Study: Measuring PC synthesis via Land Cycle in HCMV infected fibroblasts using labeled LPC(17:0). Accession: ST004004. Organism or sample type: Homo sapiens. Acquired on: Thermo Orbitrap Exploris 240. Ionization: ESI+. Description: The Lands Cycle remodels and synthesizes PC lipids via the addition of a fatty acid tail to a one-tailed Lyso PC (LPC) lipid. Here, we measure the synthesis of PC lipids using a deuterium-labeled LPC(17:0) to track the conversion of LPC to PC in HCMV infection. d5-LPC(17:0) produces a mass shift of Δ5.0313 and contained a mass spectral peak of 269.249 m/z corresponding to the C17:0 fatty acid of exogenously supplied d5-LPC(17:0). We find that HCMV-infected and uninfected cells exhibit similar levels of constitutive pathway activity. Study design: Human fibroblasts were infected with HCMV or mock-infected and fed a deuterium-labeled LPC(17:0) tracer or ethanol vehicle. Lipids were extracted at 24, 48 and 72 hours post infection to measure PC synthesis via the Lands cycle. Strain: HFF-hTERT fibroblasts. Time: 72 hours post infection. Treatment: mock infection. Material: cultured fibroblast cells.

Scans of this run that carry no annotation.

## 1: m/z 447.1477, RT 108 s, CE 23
MZ;relative abundance
55.0372;955
63.9093;660
228.9603;988
228.9729;999
444.3089;679

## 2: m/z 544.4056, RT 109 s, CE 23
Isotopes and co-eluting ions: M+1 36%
MZ;relative abundance
87.8945;378
103.0754;999
117.9288;341
129.1025;333
140.0500;345
180.7966;348
195.8018;336
228.9684;679
350.0406;321
413.7216;340
487.3995;381
512.9500;453

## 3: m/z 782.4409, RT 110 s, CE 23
MZ;relative abundance
142.9326;154
147.1741;149
254.8238;130
256.8215;255
314.7802;282
348.9972;139
372.7393;373
430.6957;670
432.6933;995
434.6907;369
488.6553;420
490.6520;706
546.6164;192
548.6110;999
550.6089;370
606.5678;230
606.7403;167
608.5702;231
670.5763;136

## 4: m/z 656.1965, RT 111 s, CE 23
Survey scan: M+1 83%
MZ;relative abundance
73.0777;548
202.0657;999
228.9686;835
261.1081;528

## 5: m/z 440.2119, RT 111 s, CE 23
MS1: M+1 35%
MZ;relative abundance
154.0624;6
202.0657;12
320.6885;6
440.2118;999

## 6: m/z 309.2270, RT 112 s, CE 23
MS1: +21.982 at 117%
MZ;relative abundance
59.0492;217
71.9362;171
134.9210;212
174.0582;999
177.1025;152
200.9132;145
228.9579;231
228.9706;318
263.1212;242

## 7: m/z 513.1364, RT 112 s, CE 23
MZ;relative abundance
228.9608;48
244.3073;43
358.2961;40
513.1373;999

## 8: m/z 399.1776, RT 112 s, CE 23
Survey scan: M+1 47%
MZ;relative abundance
216.1315;22
378.3939;19
399.1775;999

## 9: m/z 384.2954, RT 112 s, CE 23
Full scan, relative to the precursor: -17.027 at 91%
MZ;relative abundance
66.9995;124
104.0232;144
136.9765;130
175.0393;180
193.0491;999
228.9644;215
341.0654;638
359.0755;841

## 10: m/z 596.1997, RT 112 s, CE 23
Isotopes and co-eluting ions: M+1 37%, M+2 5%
MZ;relative abundance
596.1995;999

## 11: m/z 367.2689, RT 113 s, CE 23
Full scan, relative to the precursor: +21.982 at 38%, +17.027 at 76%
MZ;relative abundance
59.0491;129
61.0466;126
62.0278;106
88.0758;231
151.0359;143
159.9983;129
160.0428;388
207.9410;123
228.9661;286
239.9339;120
256.7372;130
335.1065;259
367.2687;999

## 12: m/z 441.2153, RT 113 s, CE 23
MZ;relative abundance
78.0535;6
175.8058;7
228.9652;8
387.7068;6
441.2195;999

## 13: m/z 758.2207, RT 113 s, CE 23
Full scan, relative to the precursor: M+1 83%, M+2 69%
MZ;relative abundance
101.9836;50
144.0115;53
149.0452;61
154.8326;51
156.8429;54
167.0558;87
183.1347;64
221.0845;188
225.0425;96
228.9660;92
239.0952;167
281.0508;340
295.1032;94
299.0615;999
315.2102;50
341.0184;146
355.0698;400
359.0291;342
415.0373;553
429.0887;712
465.0486;64
496.9876;60
503.1074;567
624.0593;59
628.4153;55

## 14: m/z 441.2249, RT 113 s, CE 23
MZ;relative abundance
71.0065;7
71.0337;7
87.9219;6
92.0172;7
202.0656;12
228.9587;15
228.9725;12
369.4096;8
441.2197;999

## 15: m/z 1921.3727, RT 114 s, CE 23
MZ;relative abundance
202.0888;999
241.2341;561
255.5187;498
682.3735;576
792.0591;647
947.0156;708
985.8895;679
1139.0066;602
1166.3491;595
1609.4703;609

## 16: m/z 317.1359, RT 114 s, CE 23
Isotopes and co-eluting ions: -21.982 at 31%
MZ;relative abundance
161.9938;15
228.9700;26
297.2616;15
311.0656;14
317.1360;999

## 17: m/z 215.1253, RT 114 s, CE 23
MZ;relative abundance
80.9350;9
135.8974;9
215.1253;999

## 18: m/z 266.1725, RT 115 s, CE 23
MZ;relative abundance
55.0869;11
171.1600;13
266.1722;999

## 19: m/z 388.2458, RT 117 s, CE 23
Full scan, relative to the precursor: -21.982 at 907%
MZ;relative abundance
165.8123;47
170.9006;45
202.0891;92
262.8727;46
267.8767;53
388.2458;999

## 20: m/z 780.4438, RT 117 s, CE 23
MZ;relative abundance
96.9223;53
127.0601;42
196.8655;90
198.8622;82
228.9619;167
254.8242;192
256.8203;259
312.7833;124
314.7791;161
370.7411;183
372.7386;319
374.7354;173
428.7000;421
430.6968;999
432.6927;519
486.6591;196
488.6557;589
490.6519;529
544.6193;72
546.6131;594
548.6099;706
604.5720;210
606.5692;350
634.8986;47
664.5258;75
763.5613;53

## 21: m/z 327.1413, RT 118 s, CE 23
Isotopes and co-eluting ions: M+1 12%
MZ;relative abundance
271.0781;12
327.1409;999

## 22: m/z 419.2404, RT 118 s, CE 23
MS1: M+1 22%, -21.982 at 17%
MZ;relative abundance
419.2400;999

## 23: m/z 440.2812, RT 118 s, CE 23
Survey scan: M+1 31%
MZ;relative abundance
149.0600;29
228.9677;27
310.1332;27
311.1294;999
440.2755;117

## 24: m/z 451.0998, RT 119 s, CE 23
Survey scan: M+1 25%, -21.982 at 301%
MZ;relative abundance
451.0995;999

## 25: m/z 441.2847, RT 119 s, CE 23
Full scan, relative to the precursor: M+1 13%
MZ;relative abundance
149.0600;45
311.1291;562
312.1330;999
441.2849;145

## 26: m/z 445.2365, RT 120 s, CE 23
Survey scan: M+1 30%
MZ;relative abundance
228.9612;7
359.0279;5
445.2365;999

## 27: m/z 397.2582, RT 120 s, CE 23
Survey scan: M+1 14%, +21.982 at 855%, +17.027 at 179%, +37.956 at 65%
MZ;relative abundance
51.0689;800
102.0683;651
184.9221;736
225.2046;795
228.9607;979
271.0544;730
382.7595;722
397.2531;999

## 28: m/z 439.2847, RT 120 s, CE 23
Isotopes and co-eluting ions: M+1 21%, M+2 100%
MZ;relative abundance
52.9366;29
61.0055;33
149.0600;35
202.0657;57
205.1242;31
228.9613;67
228.9751;39
310.1107;53
310.1331;999
311.1295;169
370.0601;38
424.9505;84
439.2834;96

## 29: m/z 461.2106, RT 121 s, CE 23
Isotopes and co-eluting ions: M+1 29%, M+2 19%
MZ;relative abundance
80.9476;22
161.9574;24
228.9646;52
393.7607;22
461.2101;999

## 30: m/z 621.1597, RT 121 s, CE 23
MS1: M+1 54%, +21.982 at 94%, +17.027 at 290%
MZ;relative abundance
149.0233;37
193.0495;142
237.0754;16
577.1329;96
621.1591;999

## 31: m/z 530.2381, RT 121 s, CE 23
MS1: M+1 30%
MZ;relative abundance
57.0184;656
57.9717;576
228.9709;999
233.2366;612
236.2114;593
293.8979;722
307.6844;610

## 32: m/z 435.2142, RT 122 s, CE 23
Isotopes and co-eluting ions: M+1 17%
MZ;relative abundance
80.9479;45
138.0471;46
161.8267;45
161.9351;40
228.9636;102
272.1301;47
304.7530;45
415.0316;53
435.2098;999

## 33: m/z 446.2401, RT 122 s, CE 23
MZ;relative abundance
110.0601;30
228.9592;42
228.9713;39
314.3732;30
315.7548;27
361.3433;28
429.1172;109
429.9622;27
446.2398;999

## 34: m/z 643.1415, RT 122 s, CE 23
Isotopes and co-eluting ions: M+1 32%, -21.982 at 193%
MZ;relative abundance
101.8627;9
142.0735;9
349.1239;11
621.3850;8
636.3976;9
643.1409;999

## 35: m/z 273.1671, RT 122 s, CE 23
MZ;relative abundance
52.9938;9
81.9863;11
105.9477;11
211.2014;10
227.1797;13
228.9635;20
273.1672;999

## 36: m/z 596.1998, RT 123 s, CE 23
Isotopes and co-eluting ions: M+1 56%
MZ;relative abundance
228.9630;9
235.9524;5
311.7576;5
403.8651;5
472.1103;5
494.4669;5
579.1395;20
596.1994;999

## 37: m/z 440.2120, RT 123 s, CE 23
MZ;relative abundance
149.0599;27
228.9727;22
311.1060;24
311.1295;958
440.2118;999

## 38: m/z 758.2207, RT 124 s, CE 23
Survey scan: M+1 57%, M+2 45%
MZ;relative abundance
121.0398;52
124.9308;45
149.0450;60
202.0889;54
221.0845;242
225.0432;112
228.9589;82
228.9728;93
239.0956;204
281.0510;278
295.1034;98
299.0617;999
341.0166;74
355.0711;403
359.0292;317
359.0538;46
384.2872;50
415.0367;500
429.0883;534
475.0060;55
486.5045;52
503.0649;84
503.1070;605

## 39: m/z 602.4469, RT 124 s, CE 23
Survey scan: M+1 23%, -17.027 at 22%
MZ;relative abundance
74.0094;349
103.0756;999
143.0876;423
161.1173;568
219.1587;379
228.9615;291
347.3359;282
461.4891;320

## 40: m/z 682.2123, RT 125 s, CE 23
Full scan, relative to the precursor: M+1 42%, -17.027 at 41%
MZ;relative abundance
80.0248;172
228.9629;167
452.9521;172
665.1880;999
